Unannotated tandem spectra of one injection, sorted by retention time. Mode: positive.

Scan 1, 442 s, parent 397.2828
117.091 : 999, 175.134 : 634, 115.111 : 421,
233.175 : 415, 173.153 : 334, 291.218 : 130,
81.032 : 129, 174.157 : 95, 176.137 : 85,
309.229 : 80, 116.115 : 72, 135.102 : 70,
234.180 : 61, 118.093 : 59

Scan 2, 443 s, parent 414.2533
414.254 : 999, 191.018 : 540, 115.113 : 531,
249.037 : 486, 249.064 : 486, 209.031 : 369,
362.162 : 369, 247.051 : 360, 367.148 : 324,
304.107 : 315, 309.116 : 315, 97.104 : 297,
349.130 : 288, 193.019 : 279

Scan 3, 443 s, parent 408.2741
408.280 : 999, 391.342 : 273, 405.771 : 224,
406.269 : 149, 195.121 : 119, 289.135 : 98,
203.117 : 96, 191.164 : 83, 406.768 : 83,
285.281 : 81, 392.353 : 77, 305.158 : 70,
231.192 : 68, 249.226 : 66

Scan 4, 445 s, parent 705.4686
705.477 : 999, 211.130 : 203, 601.436 : 198,
660.461 : 173, 659.475 : 168, 225.118 : 163,
279.192 : 153, 579.225 : 139, 374.666 : 134,
375.221 : 134, 548.644 : 134, 601.585 : 134,
184.883 : 124, 273.205 : 124

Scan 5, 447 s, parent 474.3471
157.122 : 999, 117.091 : 614, 175.132 : 547,
233.175 : 445, 99.080 : 429, 115.075 : 229,
215.163 : 219, 81.031 : 185, 291.215 : 147,
101.096 : 136, 349.257 : 98, 118.094 : 76,
429.280 : 75, 158.127 : 74

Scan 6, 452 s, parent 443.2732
443.271 : 999, 362.152 : 472, 115.130 : 338,
365.143 : 338, 115.112 : 304, 211.006 : 297,
425.189 : 297, 193.020 : 283, 247.046 : 257,
249.060 : 250, 423.138 : 250, 367.139 : 243,
175.069 : 236, 207.026 : 216

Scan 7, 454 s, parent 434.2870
434.286 : 999, 115.111 : 415, 173.151 : 319,
307.247 : 176, 203.111 : 166, 214.155 : 138,
81.029 : 130, 117.090 : 130, 261.161 : 115,
244.176 : 110, 329.167 : 107, 348.182 : 99,
116.117 : 89, 320.196 : 84

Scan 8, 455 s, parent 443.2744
443.275 : 999, 191.023 : 492, 115.112 : 485,
189.005 : 421, 305.093 : 385, 307.105 : 342,
249.064 : 328, 368.156 : 328, 441.774 : 321,
423.189 : 285, 247.048 : 278, 192.026 : 271,
116.116 : 264, 193.015 : 264

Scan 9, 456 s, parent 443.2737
443.273 : 999, 247.048 : 514, 191.020 : 451,
249.063 : 401, 367.145 : 395, 305.087 : 305,
363.137 : 305, 116.116 : 299, 207.015 : 293,
209.010 : 282, 289.095 : 282, 189.001 : 265,
305.107 : 265, 423.179 : 265

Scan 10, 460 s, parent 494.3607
117.091 : 999, 99.081 : 580, 157.122 : 499,
175.132 : 482, 233.176 : 422, 115.074 : 237,
291.214 : 141, 101.095 : 135, 283.176 : 126,
173.115 : 124, 133.086 : 113, 135.102 : 109,
177.110 : 103, 89.058 : 100

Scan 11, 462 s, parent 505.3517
99.080 : 999, 157.122 : 979, 117.091 : 786,
175.132 : 623, 233.174 : 367, 115.075 : 341,
81.031 : 313, 215.163 : 216, 101.096 : 215,
291.216 : 193, 429.278 : 149, 158.124 : 132,
118.094 : 131, 206.138 : 126

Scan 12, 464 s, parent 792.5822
173.153 : 999, 117.091 : 916, 115.112 : 612,
175.133 : 471, 233.174 : 355, 291.216 : 188,
231.195 : 185, 349.257 : 165, 191.164 : 126,
101.095 : 118, 115.075 : 108, 159.139 : 105,
174.157 : 96, 465.343 : 88

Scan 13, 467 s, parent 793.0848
173.153 : 999, 115.112 : 806, 175.133 : 763,
117.091 : 659, 233.173 : 318, 231.192 : 277,
291.214 : 205, 407.298 : 185, 115.074 : 148,
349.255 : 144, 101.097 : 141, 118.094 : 128,
159.138 : 127, 191.160 : 117

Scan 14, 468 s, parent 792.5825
117.091 : 999, 173.153 : 844, 175.132 : 656,
115.111 : 645, 233.174 : 526, 231.194 : 282,
349.258 : 239, 291.216 : 213, 159.139 : 209,
407.299 : 168, 174.155 : 144, 101.095 : 124,
234.176 : 113, 115.076 : 85

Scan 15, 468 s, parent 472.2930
472.291 : 999, 249.064 : 539, 189.003 : 423,
207.013 : 372, 247.055 : 372, 307.098 : 357,
175.134 : 328, 154.059 : 306, 305.095 : 292,
191.027 : 284, 117.091 : 255, 360.307 : 255,
291.090 : 248, 365.134 : 248

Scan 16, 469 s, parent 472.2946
472.296 : 999, 191.018 : 610, 262.065 : 572,
249.060 : 534, 365.140 : 412, 470.792 : 412,
407.178 : 389, 251.062 : 366, 423.195 : 320,
173.155 : 305, 307.099 : 305, 175.070 : 297,
205.081 : 297, 115.109 : 282

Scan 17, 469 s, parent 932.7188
932.724 : 999, 115.112 : 513, 173.155 : 335,
929.628 : 139, 117.094 : 132, 174.158 : 103,
232.201 : 95, 256.260 : 88, 173.191 : 85,
257.214 : 85, 472.806 : 81, 115.066 : 78,
249.199 : 78, 97.098 : 76

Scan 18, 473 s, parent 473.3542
117.092 : 999, 175.132 : 629, 115.111 : 554,
233.175 : 370, 173.155 : 324, 349.254 : 187,
176.134 : 142, 291.215 : 138, 115.075 : 134,
116.117 : 118, 234.177 : 100, 101.098 : 97,
174.153 : 95, 118.094 : 73

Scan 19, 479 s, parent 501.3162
501.322 : 999, 115.112 : 609, 499.810 : 512,
173.154 : 374, 97.074 : 349, 206.092 : 309,
251.172 : 292, 190.990 : 276, 189.002 : 268,
262.071 : 260, 366.152 : 260, 118.967 : 252,
207.022 : 244, 253.046 : 244

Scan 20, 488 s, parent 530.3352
530.339 : 999, 247.047 : 631, 528.831 : 448,
249.043 : 408, 249.064 : 400, 117.091 : 392,
115.113 : 360, 203.093 : 352, 405.173 : 336,
309.238 : 288, 191.024 : 280, 118.095 : 264,
209.037 : 264, 309.105 : 264

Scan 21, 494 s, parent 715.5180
117.090 : 999, 389.248 : 395, 447.305 : 331,
175.134 : 326, 563.379 : 305, 408.316 : 299,
291.217 : 278, 233.173 : 246, 621.411 : 240,
679.332 : 208, 115.069 : 203, 465.343 : 198,
679.461 : 198, 445.281 : 187

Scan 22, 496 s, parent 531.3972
117.091 : 999, 175.133 : 569, 115.112 : 479,
173.154 : 448, 233.175 : 255, 115.075 : 144,
291.217 : 101, 118.093 : 95, 174.158 : 69,
349.260 : 61, 176.136 : 59, 116.114 : 56,
101.096 : 54, 135.101 : 49

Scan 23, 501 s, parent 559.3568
559.358 : 999, 291.210 : 491, 173.155 : 459,
191.023 : 387, 188.999 : 354, 253.056 : 266,
115.113 : 258, 176.130 : 258, 423.193 : 258,
320.102 : 250, 115.132 : 242, 175.129 : 242,
223.040 : 242, 345.160 : 242

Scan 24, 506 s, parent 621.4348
117.090 : 999, 157.122 : 713, 175.132 : 695,
233.171 : 596, 115.074 : 441, 291.217 : 342,
99.079 : 237, 100.084 : 193, 407.298 : 184,
349.284 : 181, 101.094 : 172, 216.166 : 172,
273.208 : 158, 158.126 : 146

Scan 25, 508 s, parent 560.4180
117.090 : 999, 175.133 : 713, 115.112 : 655,
173.153 : 540, 233.173 : 364, 291.215 : 137,
101.095 : 109, 176.135 : 78, 174.156 : 73,
115.075 : 68, 349.256 : 64, 116.113 : 63,
234.177 : 61, 231.194 : 54

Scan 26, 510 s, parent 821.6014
175.132 : 999, 115.112 : 908, 173.154 : 860,
233.172 : 610, 117.091 : 488, 231.193 : 240,
291.213 : 240, 232.197 : 189, 116.114 : 184,
115.075 : 168, 349.263 : 168, 307.251 : 141,
159.169 : 123, 118.093 : 117

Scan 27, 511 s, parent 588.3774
115.111 : 999, 117.090 : 437, 588.384 : 437,
193.014 : 414, 174.065 : 303, 249.059 : 296,
425.201 : 274, 175.067 : 244, 173.146 : 237,
249.030 : 229, 101.094 : 222, 176.136 : 222,
192.023 : 222, 233.172 : 215

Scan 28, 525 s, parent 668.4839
175.133 : 999, 117.089 : 496, 157.120 : 457,
99.081 : 417, 368.285 : 245, 115.070 : 232,
158.129 : 225, 350.251 : 205, 216.843 : 185,
247.063 : 179, 546.330 : 179, 116.076 : 172,
397.279 : 159, 87.046 : 152

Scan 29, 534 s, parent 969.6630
967.686 : 999, 175.136 : 212, 656.240 : 164,
909.654 : 144, 486.320 : 130, 448.298 : 123,
966.723 : 110, 707.473 : 96, 687.869 : 89,
965.170 : 89, 968.142 : 82, 966.135 : 62

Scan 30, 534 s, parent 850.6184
173.154 : 999, 117.090 : 930, 175.134 : 768,
231.197 : 638, 115.112 : 504, 291.215 : 398,
233.172 : 370, 174.149 : 213, 99.081 : 171,
349.259 : 171, 117.969 : 166, 118.098 : 153,
483.378 : 153, 191.127 : 143

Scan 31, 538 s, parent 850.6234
175.130 : 999, 173.152 : 990, 117.092 : 700,
115.111 : 461, 176.131 : 350, 157.106 : 282,
541.402 : 265, 115.079 : 248, 233.178 : 248,
135.097 : 239, 349.249 : 239, 174.159 : 230,
465.334 : 222, 232.196 : 213

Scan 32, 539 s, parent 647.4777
117.090 : 999, 173.153 : 958, 115.111 : 817,
175.132 : 627, 233.173 : 493, 231.192 : 188,
349.256 : 182, 291.217 : 178, 173.122 : 138,
176.135 : 138, 101.097 : 133, 115.074 : 128,
174.155 : 122, 234.179 : 101

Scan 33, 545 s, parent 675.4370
173.152 : 999, 117.090 : 963, 115.110 : 838,
175.133 : 700, 101.094 : 490, 675.441 : 485,
249.057 : 323, 233.170 : 317, 291.220 : 317,
191.025 : 269, 157.136 : 257, 99.080 : 251,
461.336 : 227, 234.178 : 215

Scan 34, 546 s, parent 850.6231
173.153 : 999, 117.091 : 597, 115.111 : 553,
175.132 : 465, 233.174 : 297, 231.194 : 238,
115.075 : 163, 174.157 : 134, 291.214 : 128,
101.096 : 84, 159.138 : 77, 465.344 : 74,
173.115 : 65, 523.385 : 65

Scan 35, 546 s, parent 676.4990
173.154 : 999, 175.132 : 799, 117.091 : 707,
115.111 : 694, 233.175 : 327, 291.213 : 296,
101.096 : 165, 231.197 : 163, 176.134 : 158,
174.157 : 116, 407.299 : 102, 234.176 : 101,
465.346 : 98, 349.259 : 94

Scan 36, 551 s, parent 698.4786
698.482 : 999, 173.151 : 236, 695.997 : 171,
280.690 : 112, 695.773 : 105, 116.078 : 99,
174.158 : 96, 114.845 : 90, 116.111 : 90,
385.257 : 90, 115.109 : 87, 696.288 : 81,
191.165 : 78, 243.175 : 78

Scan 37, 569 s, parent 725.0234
173.155 : 999, 115.114 : 821, 174.154 : 777,
231.202 : 644, 406.321 : 488, 423.335 : 444,
659.458 : 444, 685.521 : 444, 369.268 : 422,
505.339 : 333, 329.192 : 311, 295.367 : 133

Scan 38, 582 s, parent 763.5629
117.090 : 999, 173.153 : 856, 175.131 : 793,
115.113 : 730, 233.174 : 437, 176.134 : 259,
118.095 : 241, 291.218 : 171, 231.196 : 163,
116.116 : 153, 115.075 : 141, 408.298 : 123,
292.210 : 120, 465.334 : 113

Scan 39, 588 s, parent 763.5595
173.153 : 999, 115.111 : 802, 233.175 : 776,
175.132 : 737, 117.090 : 555, 291.215 : 393,
159.139 : 240, 231.195 : 221, 407.299 : 211,
115.075 : 196, 173.184 : 153, 307.248 : 145,
101.095 : 141, 250.203 : 141

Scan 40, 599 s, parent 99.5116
88.024 : 999, 79.017 : 797, 97.028 : 696,
97.007 : 685, 88.003 : 640, 80.991 : 370,
97.945 : 359, 95.990 : 281, 74.938 : 247

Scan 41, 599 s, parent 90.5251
88.021 : 999, 79.019 : 263, 81.526 : 209

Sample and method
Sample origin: Homo sapiens
Mass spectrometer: maXis
Run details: material: skin swab, armpit; time: Week 4; clinical group: healthy; method: reverse phase C18, positive ESI, Maxis Impact II
Dataset: Lululemon clothes study
MassIVE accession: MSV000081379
